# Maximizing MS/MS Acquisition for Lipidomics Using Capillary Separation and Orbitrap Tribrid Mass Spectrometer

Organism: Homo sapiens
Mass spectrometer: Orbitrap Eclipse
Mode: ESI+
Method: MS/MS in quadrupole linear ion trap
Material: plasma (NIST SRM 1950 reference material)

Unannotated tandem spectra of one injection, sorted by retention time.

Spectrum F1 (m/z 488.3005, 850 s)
83.1010 4
119.1281 100
123.0420 12
127.1640 13
132.1010 5
135.0080 22
203.0770 6
255.1780 4
316.9420 6
327.0080 5
407.1001 5
415.1360 6
453.4250 8
470.1650 5
470.4890 7

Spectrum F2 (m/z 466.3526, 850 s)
57.0170 15
60.0770 16
70.9691 19
84.9800 77
123.0171 20
133.0831 31
135.0650 14
141.1750 29
142.9350 15
145.1021 17
149.0020 25
168.9730 24
178.8551 16
184.1111 35
211.2090 37
223.2370 20
241.2100 17
344.9600 36
359.9850 17
361.0740 45
362.9350 35
373.1920 16
385.3210 22
393.1591 100
402.1710 14
412.1810 15
448.3661 37
449.1580 42

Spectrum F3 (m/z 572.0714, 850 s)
68.9990 7
71.0920 13
72.9711 7
84.0310 6
85.0040 8
86.9361 4
88.9850 51
112.0061 7
115.1290 6
117.1550 4
130.0240 100
133.0350 59
177.1501 17
184.0850 13
185.0801 6
229.2750 6
273.1090 10
293.2870 5
301.0271 5
302.0291 4
312.2880 11
371.3220 7
415.2951 9
425.1490 5
468.0430 4
555.1800 6

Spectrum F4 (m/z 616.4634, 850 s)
70.9900 34
86.0201 12
86.9940 21
88.9990 100
89.9930 14
120.9641 25
123.0301 22
125.0400 12
133.0970 95
134.0740 46
169.0640 12
177.1451 32
191.0980 13
212.1860 13
220.8691 11
237.0601 17
300.9860 28
317.2330 19
328.9290 12
330.2970 12
401.3200 13
450.2290 13
453.9790 17
476.8881 15
479.3391 13
574.2300 12
589.8700 12
599.3280 12

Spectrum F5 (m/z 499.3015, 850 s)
83.1200 6
88.9660 4
106.9970 4
122.1591 5
123.0920 31
124.1261 5
125.0680 4
133.1600 5
134.1230 4
164.9450 15
184.0400 5
195.1910 19
202.0901 9
216.1900 9
225.1321 6
241.1940 4
284.6971 4
285.2510 5
301.0340 5
313.1301 37
342.3291 5
392.2980 7
428.2910 6
439.2621 6
446.3441 5
467.3900 4
481.2201 27
499.2961 100

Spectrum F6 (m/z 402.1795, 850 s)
71.0560 9
73.0351 20
91.1101 15
99.0370 66
100.0110 24
125.0670 13
148.9960 30
149.9371 15
167.0470 21
167.9471 13
171.0690 22
221.0511 43
222.0940 53
224.9790 91
226.0800 97
227.0240 16
227.9680 12
239.0240 46
240.0590 68
291.1041 40
295.1320 29
296.1841 100
298.9680 14
300.0161 37
300.9750 11
314.1350 21
347.1550 59
385.1690 10

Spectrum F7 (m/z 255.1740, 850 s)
55.0271 17
66.9660 12
71.0830 21
81.0520 23
83.1121 29
85.0391 9
93.0861 12
99.0210 12
107.0990 11
109.1120 29
120.9900 15
123.0780 16
125.0580 11
135.0510 18
143.0820 13
149.1140 10
157.0000 49
159.0631 11
171.1261 21
173.0980 14
181.1030 17
185.1750 14
195.1190 37
197.0720 7
199.0470 100
209.0790 10
213.0891 25
237.1541 25

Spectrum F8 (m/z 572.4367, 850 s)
71.0220 27
85.0871 23
86.9880 8
89.1230 92
117.0110 7
129.9270 7
133.0600 100
141.1840 7
177.1391 26
184.0150 20
185.1121 5
221.2080 5
229.2050 12
312.2661 8
415.1400 14
555.3530 8

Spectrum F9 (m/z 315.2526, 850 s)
54.9390 40
57.0280 51
68.9730 21
71.0681 38
81.0660 43
91.0400 79
92.0541 57
93.0760 30
95.0520 23
97.0871 27
102.1310 14
107.0721 14
111.1071 22
121.0030 70
123.0500 13
139.1500 100
149.0621 56
149.9860 30
151.0950 28
185.0690 39
187.1090 71
199.1170 14
203.2000 84
225.0560 20
225.8950 13
226.2120 16
227.0840 37
269.0950 16

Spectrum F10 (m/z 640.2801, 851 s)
511.0610 22
567.1890 100
623.2870 25

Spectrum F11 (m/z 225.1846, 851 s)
54.9831 100
57.0160 17
69.0620 14
71.0591 9
78.9690 12
81.0250 37
83.0701 6
85.0520 7
95.0490 20
97.1040 6
99.0890 4
105.0370 88
109.0331 14
119.1200 5
123.0051 4
137.1640 7
147.0611 13
150.9520 7
155.0601 5
165.1700 8
168.9940 6
179.1310 5
183.1380 6
197.1281 9
207.1580 4

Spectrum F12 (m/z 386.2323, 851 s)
73.0010 12
85.0260 8
91.0080 16
119.0810 100
120.1180 60
135.0991 20
149.0300 25
150.8900 8
166.9250 17
167.9911 9
168.9921 9
175.0780 10
221.0860 16
222.0980 9
223.1591 16
225.0710 53
226.0020 24
227.0160 71
229.1010 16
239.1650 22
239.9040 8
241.0560 31
297.0520 9
298.9841 13
301.0090 26
331.1181 27
369.2400 9
370.1390 13
